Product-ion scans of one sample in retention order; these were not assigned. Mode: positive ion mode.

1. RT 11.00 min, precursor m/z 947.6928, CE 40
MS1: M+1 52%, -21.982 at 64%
top [over 60%] | 947.6934
mid [5 to 25%] | 67.0548; 300.9450
low [up to 5%] | 69.0702; 79.0548; 81.0702; 93.0701; 95.0857; 105.0701; 146.0105; 286.9893; 300.9864; 317.2067; 492.3029; 650.5984; 651.4627; 667.4575; 710.0598; 752.9922; 859.6111; 929.6805

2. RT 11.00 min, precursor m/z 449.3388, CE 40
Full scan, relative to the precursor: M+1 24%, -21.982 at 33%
top [over 60%] | 90.9771; 300.9689
high [25 to 60%] | 158.9639; 188.0451; 189.0499; 381.2990
mid [5 to 25%] | 81.0707; 216.7600

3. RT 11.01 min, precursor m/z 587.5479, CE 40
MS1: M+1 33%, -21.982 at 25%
top [over 60%] | 587.5464
low [up to 5%] | 57.0706; 81.0704; 300.9730

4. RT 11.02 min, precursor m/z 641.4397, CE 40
top [over 60%] | 71.2750; 71.2801; 300.9714

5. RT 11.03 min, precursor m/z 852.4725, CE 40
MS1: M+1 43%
top [over 60%] | 784.4861
high [25 to 60%] | 124.9377; 167.9797
mid [5 to 25%] | 86.0969; 146.9814; 176.9930; 184.0731; 185.9907; 300.9578; 325.2111; 439.2220; 461.2039; 504.2469; 785.4869
low [up to 5%] | 81.0703; 125.0001; 226.0224; 651.4532; 710.8614; 710.9765; 784.3204; 793.4695

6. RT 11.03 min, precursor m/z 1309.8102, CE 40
top [over 60%] | 647.3630; 685.4348
mid [5 to 25%] | 300.9494; 648.3615; 686.4408
low [up to 5%] | 647.4878; 685.3000; 710.3813

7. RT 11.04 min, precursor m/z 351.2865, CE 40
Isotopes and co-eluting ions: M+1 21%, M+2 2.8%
top [over 60%] | 351.2865
mid [5 to 25%] | 300.9765
low [up to 5%] | 57.0705; 90.9768; 165.8714; 215.1801; 215.2374; 215.2495; 282.9040; 300.9355; 319.1942; 337.2034

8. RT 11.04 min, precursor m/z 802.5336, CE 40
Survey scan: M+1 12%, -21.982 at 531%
top [over 60%] | 86.0969; 146.9817; 619.4695; 802.5432
high [25 to 60%] | 67.0549; 81.0705; 184.0735; 743.4612
mid [5 to 25%] | 61.0291; 69.0704; 71.0737; 79.0548; 85.0290; 91.0546; 93.0704; 95.0860; 107.0858; 109.1015; 121.1013; 124.9999; 215.9500; 521.3061

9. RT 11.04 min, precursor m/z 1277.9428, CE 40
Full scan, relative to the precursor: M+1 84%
top [over 60%] | 685.4349
mid [5 to 25%] | 300.9649; 615.4924; 686.4371
low [up to 5%] | 615.5836; 616.4913; 710.4048

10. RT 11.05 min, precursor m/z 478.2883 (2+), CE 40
top [over 60%] | 478.2856
high [25 to 60%] | 337.2735; 350.1668
mid [5 to 25%] | 67.0549; 69.0706; 81.0705; 95.0859; 97.0286; 98.9757; 110.9758; 158.9965; 170.9964; 219.0511; 300.9553; 319.1943; 337.2056; 338.1678; 350.6682
low [up to 5%] | 73.0288; 85.0285; 90.9772; 338.6690

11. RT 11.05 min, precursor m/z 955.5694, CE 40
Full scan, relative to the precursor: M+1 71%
top [over 60%] | 955.5590
mid [5 to 25%] | 300.9598
low [up to 5%] | 81.0702; 173.2092; 385.2291; 693.3165; 709.4896

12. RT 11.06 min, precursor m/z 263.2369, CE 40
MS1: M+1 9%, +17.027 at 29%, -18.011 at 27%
top [over 60%] | 263.2359
high [25 to 60%] | 67.0549; 81.0705; 95.0860
mid [5 to 25%] | 55.0550; 57.0707; 64.9781; 69.0706; 79.0549; 84.9603; 90.9771; 91.0549; 93.0704; 97.0653; 107.0860; 109.1016; 119.0859; 121.1012; 123.1173; 133.1015; 194.9358; 245.2268

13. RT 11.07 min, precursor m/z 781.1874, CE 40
top [over 60%] | 184.0733
mid [5 to 25%] | 86.0969; 125.0000
low [up to 5%] | 60.0815; 71.0736; 98.9846; 185.0769

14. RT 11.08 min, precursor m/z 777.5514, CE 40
top [over 60%] | 184.0735
high [25 to 60%] | 777.5525
mid [5 to 25%] | 86.0969; 125.0000; 185.0769
low [up to 5%] | 60.0816; 73.0471; 87.1001; 98.9841; 300.9815

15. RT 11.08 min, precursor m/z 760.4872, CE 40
top [over 60%] | 184.0733
mid [5 to 25%] | 86.0969; 125.0000; 437.2042
low [up to 5%] | 60.0815; 124.9376; 185.0769

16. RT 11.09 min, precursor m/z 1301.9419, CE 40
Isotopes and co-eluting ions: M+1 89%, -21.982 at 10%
top [over 60%] | 685.4348
high [25 to 60%] | 639.4949
mid [5 to 25%] | 300.9723; 640.4956; 686.4371
low [up to 5%] | 715.2172; 715.3619

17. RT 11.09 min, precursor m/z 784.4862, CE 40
top [over 60%] | 184.0733
mid [5 to 25%] | 86.0969; 124.9999
low [up to 5%] | 60.0815; 71.0736; 124.9377; 167.9799; 185.0771; 461.2042

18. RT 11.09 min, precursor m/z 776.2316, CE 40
top [over 60%] | 184.0734
mid [5 to 25%] | 86.0969; 125.0000
low [up to 5%] | 60.0815; 73.0474; 185.0769; 300.9537

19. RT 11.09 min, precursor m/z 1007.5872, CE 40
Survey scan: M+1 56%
top [over 60%] | 939.6044
high [25 to 60%] | 300.9706
mid [5 to 25%] | 72.8927; 228.0595; 521.3077; 761.4242

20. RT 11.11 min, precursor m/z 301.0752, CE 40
top [over 60%] | 301.0781
low [up to 5%] | 95.0859; 119.0852; 245.0795; 268.9769; 270.9759; 284.9933; 287.0069

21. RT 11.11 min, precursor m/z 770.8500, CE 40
top [over 60%] | 184.0733
mid [5 to 25%] | 86.0969; 124.9999; 185.0770
low [up to 5%] | 60.0815; 98.9846; 186.0777

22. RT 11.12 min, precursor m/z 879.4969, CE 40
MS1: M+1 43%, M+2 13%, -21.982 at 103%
top [over 60%] | 286.9904
high [25 to 60%] | 879.4986
mid [5 to 25%] | 124.9378; 268.9799; 461.2032
low [up to 5%] | 67.0549; 81.0704; 95.0861; 142.9483; 265.0089; 287.9928; 300.9606; 305.0018; 437.2029; 623.5001

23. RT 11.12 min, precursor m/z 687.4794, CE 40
top [over 60%] | 300.9686; 599.3897
high [25 to 60%] | 184.0738; 418.2694; 672.4186

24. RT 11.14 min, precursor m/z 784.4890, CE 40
top [over 60%] | 184.0733
mid [5 to 25%] | 86.0969; 125.0000
low [up to 5%] | 60.0815; 71.0736; 98.9846; 185.0770

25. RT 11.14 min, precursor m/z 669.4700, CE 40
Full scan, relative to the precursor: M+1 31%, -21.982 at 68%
top [over 60%] | 669.4611
low [up to 5%] | 64.9727; 66.0806; 67.0545; 88.0391; 90.9765; 95.0856; 145.0279; 177.0539; 184.0725; 251.0903; 273.0714; 300.9237; 300.9762; 333.2002

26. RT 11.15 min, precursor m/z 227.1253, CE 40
top [over 60%] | 90.9770
mid [5 to 25%] | 158.9641
low [up to 5%] | 227.1233

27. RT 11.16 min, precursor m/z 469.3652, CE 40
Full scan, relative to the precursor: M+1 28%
top [over 60%] | 469.3683
low [up to 5%] | 55.0549; 55.9328; 71.0863; 90.9770; 95.0859; 128.9538; 135.0032; 138.9888; 155.0201; 245.2329; 300.9445; 300.9882; 437.3333; 439.3545

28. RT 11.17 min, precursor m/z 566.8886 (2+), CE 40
top [over 60%] | 90.9771; 226.9515
high [25 to 60%] | 158.9641; 283.2825; 311.3134; 362.9262
mid [5 to 25%] | 281.2955; 282.2760; 294.9391; 309.3264; 310.3062; 328.3399; 430.9144
low [up to 5%] | 215.3453; 215.3721; 299.3046; 300.3093; 300.9655; 312.3174; 327.3379; 430.3334

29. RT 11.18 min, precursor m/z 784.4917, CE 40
top [over 60%] | 184.0732
mid [5 to 25%] | 86.0969; 124.9999
low [up to 5%] | 60.0815; 98.9845; 185.0769

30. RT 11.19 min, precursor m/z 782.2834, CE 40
top [over 60%] | 184.0733
mid [5 to 25%] | 86.0969; 125.0000
low [up to 5%] | 60.0815; 71.0736; 185.0769

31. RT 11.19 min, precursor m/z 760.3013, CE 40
top [over 60%] | 184.0733
mid [5 to 25%] | 86.0969; 124.9999; 185.0770
low [up to 5%] | 60.0815

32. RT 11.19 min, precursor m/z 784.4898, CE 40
top [over 60%] | 184.0731
mid [5 to 25%] | 86.0969; 124.9998
low [up to 5%] | 60.0815; 98.9845; 185.0770; 461.2032

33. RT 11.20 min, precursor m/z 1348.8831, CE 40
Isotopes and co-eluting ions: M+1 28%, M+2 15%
top [over 60%] | 685.4352; 686.4390
mid [5 to 25%] | 300.9838
low [up to 5%] | 300.9411; 685.2998; 687.4363; 710.2371; 723.2075; 1178.3314

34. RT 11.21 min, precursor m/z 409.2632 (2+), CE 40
top [over 60%] | 319.1945; 337.2049; 409.2610
high [25 to 60%] | 90.9771
mid [5 to 25%] | 61.0291; 67.0549; 73.0289; 81.0705; 85.0290; 91.0396; 95.0859; 97.0288; 98.9758; 109.1016; 158.9643; 226.9515; 272.9445; 320.1974; 337.2718; 338.2079; 351.2203; 499.3263

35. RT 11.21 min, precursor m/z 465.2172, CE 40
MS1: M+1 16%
top [over 60%] | 329.2422
high [25 to 60%] | 90.9770
mid [5 to 25%] | 330.2457; 397.2300
low [up to 5%] | 158.9641; 300.9772; 398.2322; 465.2232

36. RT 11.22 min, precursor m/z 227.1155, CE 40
top [over 60%] | 90.9770
mid [5 to 25%] | 158.9642

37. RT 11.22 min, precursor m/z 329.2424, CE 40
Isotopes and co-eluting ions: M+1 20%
top [over 60%] | 329.2426
low [up to 5%] | 297.0464; 298.3101

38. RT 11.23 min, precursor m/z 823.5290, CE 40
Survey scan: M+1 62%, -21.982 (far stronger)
top [over 60%] | 521.3085; 561.3004
high [25 to 60%] | 184.0734; 259.0789; 299.0710; 325.2115; 823.5229
mid [5 to 25%] | 62.9823; 86.0969; 104.9926; 116.9921; 124.9996; 137.0185; 185.0768; 281.0609; 300.9378; 300.9812; 543.2886; 562.3052
low [up to 5%] | 119.0077; 241.0682; 709.9169

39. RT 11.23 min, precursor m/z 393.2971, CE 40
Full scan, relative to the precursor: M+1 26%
top [over 60%] | 393.2971
low [up to 5%] | 81.0704; 216.0411; 281.1718; 300.9788

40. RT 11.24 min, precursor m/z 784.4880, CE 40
top [over 60%] | 184.0732
mid [5 to 25%] | 86.0969; 124.9999; 461.2037
low [up to 5%] | 60.0815; 71.0737; 124.9377; 185.0769

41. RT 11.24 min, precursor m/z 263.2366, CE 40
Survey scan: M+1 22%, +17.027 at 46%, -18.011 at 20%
top [over 60%] | 263.2354
high [25 to 60%] | 67.0549; 81.0705; 95.0860; 109.1015
mid [5 to 25%] | 55.0550; 64.9781; 69.0705; 79.0548; 84.9603; 91.0547; 93.0703; 107.0859; 119.0857; 121.1013; 123.1169; 133.1012; 135.1169; 215.1573; 216.9503; 234.9615; 245.2266

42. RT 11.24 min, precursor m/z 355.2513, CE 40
top [over 60%] | 341.2361
high [25 to 60%] | 323.2255
mid [5 to 25%] | 56.9634; 56.9670; 73.0439; 73.0490; 91.0596; 268.9783; 285.0093; 342.2393; 355.2465
low [up to 5%] | 91.0525; 286.0097

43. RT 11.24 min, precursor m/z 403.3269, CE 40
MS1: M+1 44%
top [over 60%] | 361.2796
high [25 to 60%] | 343.2692
mid [5 to 25%] | 307.2482; 323.2430; 325.2586; 344.2719; 357.2089; 357.2843; 362.2822; 375.2959
low [up to 5%] | 58.9984; 77.0090; 90.9772; 123.0443; 305.2357; 337.1821; 375.2184

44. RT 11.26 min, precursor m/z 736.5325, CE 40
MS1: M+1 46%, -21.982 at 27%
top [over 60%] | 736.5321
high [25 to 60%] | 184.0735
mid [5 to 25%] | 86.0970; 125.0001; 185.0770
low [up to 5%] | 60.0814; 87.1001; 98.9843; 104.1071; 127.0038; 185.0432; 186.0776; 226.9514; 236.1497; 300.9785; 320.2554; 329.2435; 465.2173; 482.3105

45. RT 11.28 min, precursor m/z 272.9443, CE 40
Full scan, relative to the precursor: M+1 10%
top [over 60%] | 90.9771
mid [5 to 25%] | 204.9572

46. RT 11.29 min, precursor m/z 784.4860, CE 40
top [over 60%] | 184.0733
mid [5 to 25%] | 86.0969; 124.9376; 125.0000; 461.2038
low [up to 5%] | 60.0815; 185.0770; 214.8248

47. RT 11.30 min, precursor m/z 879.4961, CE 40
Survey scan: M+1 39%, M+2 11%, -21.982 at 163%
top [over 60%] | 286.9902
high [25 to 60%] | 879.4967
mid [5 to 25%] | 124.9376; 268.9797; 461.2035
low [up to 5%] | 142.9480; 305.0012; 437.2043

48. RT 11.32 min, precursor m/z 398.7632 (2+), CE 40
top [over 60%] | 319.1944; 337.2050; 478.3292
high [25 to 60%] | 86.0970
mid [5 to 25%] | 56.9655; 57.0707; 71.0736; 81.0705; 95.0860; 125.0000; 163.0155; 184.0736; 214.2429; 262.9227; 313.2050; 320.1979; 338.2083; 351.2205; 479.3318
low [up to 5%] | 64.9781; 419.2556; 502.3269

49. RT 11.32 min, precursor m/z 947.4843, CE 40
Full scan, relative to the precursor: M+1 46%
top [over 60%] | 286.9903
high [25 to 60%] | 879.4957
mid [5 to 25%] | 81.0703; 124.9375; 164.9299; 268.9801; 300.9359; 300.9795; 308.9706; 437.2057; 461.2030; 710.0412
low [up to 5%] | 67.0549; 91.0548; 105.0698; 305.0031; 521.6816; 571.8497; 581.2219; 620.7003; 880.5019; 947.4837

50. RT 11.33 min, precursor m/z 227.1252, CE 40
top [over 60%] | 90.9770
mid [5 to 25%] | 158.9641
low [up to 5%] | 227.1237

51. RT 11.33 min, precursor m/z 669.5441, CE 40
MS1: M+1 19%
top [over 60%] | 669.5408
mid [5 to 25%] | 300.9646
low [up to 5%] | 58.0598; 90.9772; 95.0855; 202.9600; 333.2051; 465.2175

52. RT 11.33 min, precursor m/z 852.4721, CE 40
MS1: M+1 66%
top [over 60%] | 461.2040; 784.4774
high [25 to 60%] | 300.9644
mid [5 to 25%] | 124.9378; 169.0027; 169.0171; 184.0740; 341.3957; 387.3792; 430.2111; 710.7308; 785.4845

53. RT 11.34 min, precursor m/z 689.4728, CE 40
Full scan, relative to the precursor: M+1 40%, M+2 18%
top [over 60%] | 689.4741
mid [5 to 25%] | 300.9329; 300.9751
low [up to 5%] | 86.0968; 88.0930; 241.1114; 250.0837; 262.8941; 282.1890; 353.1974; 640.1238

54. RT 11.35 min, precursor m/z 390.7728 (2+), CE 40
top [over 60%] | 321.2277; 478.3291
high [25 to 60%] | 86.0970; 303.2170; 322.2302
mid [5 to 25%] | 57.0707; 71.0737; 104.1074; 125.0001; 149.0235; 163.0155; 184.0731; 300.9554; 304.2188; 323.2276; 333.2495; 335.2437; 339.2380; 419.2564; 479.3321
low [up to 5%] | 95.0860; 340.2411

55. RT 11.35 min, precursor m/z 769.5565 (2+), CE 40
top [over 60%] | 184.0735; 502.3289
high [25 to 60%] | 125.0000; 478.3291
mid [5 to 25%] | 163.0154; 182.9904; 185.0776; 300.9408; 300.9847; 443.2555; 503.3329; 575.5049; 780.5438; 781.5388; 1036.7805; 1037.7784; 1060.7756
low [up to 5%] | 109.1011; 181.0266; 479.3299; 480.2934; 1061.7745

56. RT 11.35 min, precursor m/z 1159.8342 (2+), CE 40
top [over 60%] | 300.9696; 780.5504
high [25 to 60%] | 716.6952; 721.4735; 781.5547
mid [5 to 25%] | 264.1674; 435.4140; 557.3176; 575.5155; 597.4857; 722.4725; 782.5534; 920.0009; 1070.0918; 1538.1243; 1539.1096

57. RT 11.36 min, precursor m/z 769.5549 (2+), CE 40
top [over 60%] | 184.0735; 502.3289
high [25 to 60%] | 125.0000; 478.3293
mid [5 to 25%] | 163.0155; 182.9903; 218.9726; 443.2575; 479.3300; 503.3309; 575.5092; 780.5458; 781.5423; 1036.7748; 1037.7792; 1060.7717
low [up to 5%] | 109.1015; 181.0265; 185.0771; 480.2914; 721.4673; 1061.7948

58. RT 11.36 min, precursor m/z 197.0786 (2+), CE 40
top [over 60%] | 197.0786
high [25 to 60%] | 217.0348
mid [5 to 25%] | 104.9633; 132.9023; 132.9576; 150.9690
low [up to 5%] | 62.7618; 74.9528; 76.5477; 86.0968; 105.0337; 109.0645; 122.9737; 137.0593; 165.0893; 300.9535

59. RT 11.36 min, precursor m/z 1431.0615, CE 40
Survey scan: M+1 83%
top [over 60%] | 780.5500
high [25 to 60%] | 146.9816
mid [5 to 25%] | 184.0746; 300.9561; 597.4885; 721.4780; 781.5491
low [up to 5%] | 111.0798; 297.9893

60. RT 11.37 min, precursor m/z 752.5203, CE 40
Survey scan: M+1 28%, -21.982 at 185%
top [over 60%] | 86.0969; 146.9818; 184.0737; 693.4479; 752.5143
high [25 to 60%] | 569.4547
mid [5 to 25%] | 55.0550; 57.0707; 67.0548; 71.0737; 71.0862; 79.0545; 81.0702; 83.0860; 93.0702; 95.0859; 109.1016; 124.9998; 300.9595; 547.4709; 694.4513; 710.8881

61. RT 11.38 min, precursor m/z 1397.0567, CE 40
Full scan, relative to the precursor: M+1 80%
top [over 60%] | 300.9576; 780.5495
high [25 to 60%] | 146.9816; 721.4755
mid [5 to 25%] | 147.0696; 597.4857; 681.6867; 710.1232; 710.2416; 729.0729; 1007.1925; 1065.7780

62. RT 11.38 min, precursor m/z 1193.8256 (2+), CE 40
top [over 60%] | 780.5527
high [25 to 60%] | 300.9435; 300.9872; 781.5568; 1538.1088; 1539.1116
mid [5 to 25%] | 201.5836; 222.7006; 597.4831; 668.1630; 710.2654; 710.3787; 721.4750; 816.7309; 821.0623; 1193.8253; 1240.5763; 1540.1228; 2224.1445; 2256.9541

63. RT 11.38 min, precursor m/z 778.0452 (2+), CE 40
top [over 60%] | 184.0732; 719.4599
high [25 to 60%] | 124.9998; 136.9308; 146.9815; 319.1944; 473.1974; 478.3287; 502.3288; 595.4672; 778.0413
mid [5 to 25%] | 154.9415; 163.0152; 180.9573; 300.9628; 337.2053; 455.1873; 575.5006; 649.4215; 649.9216; 760.4839; 1076.7627

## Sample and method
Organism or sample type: Triticum aestivum
Mass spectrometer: Thermo Q Exactive HF-X Orbitrap
Strain: Zhengmai 7698
Material: grain
Extract: 80% methanol
Method: positive polarity, C18
This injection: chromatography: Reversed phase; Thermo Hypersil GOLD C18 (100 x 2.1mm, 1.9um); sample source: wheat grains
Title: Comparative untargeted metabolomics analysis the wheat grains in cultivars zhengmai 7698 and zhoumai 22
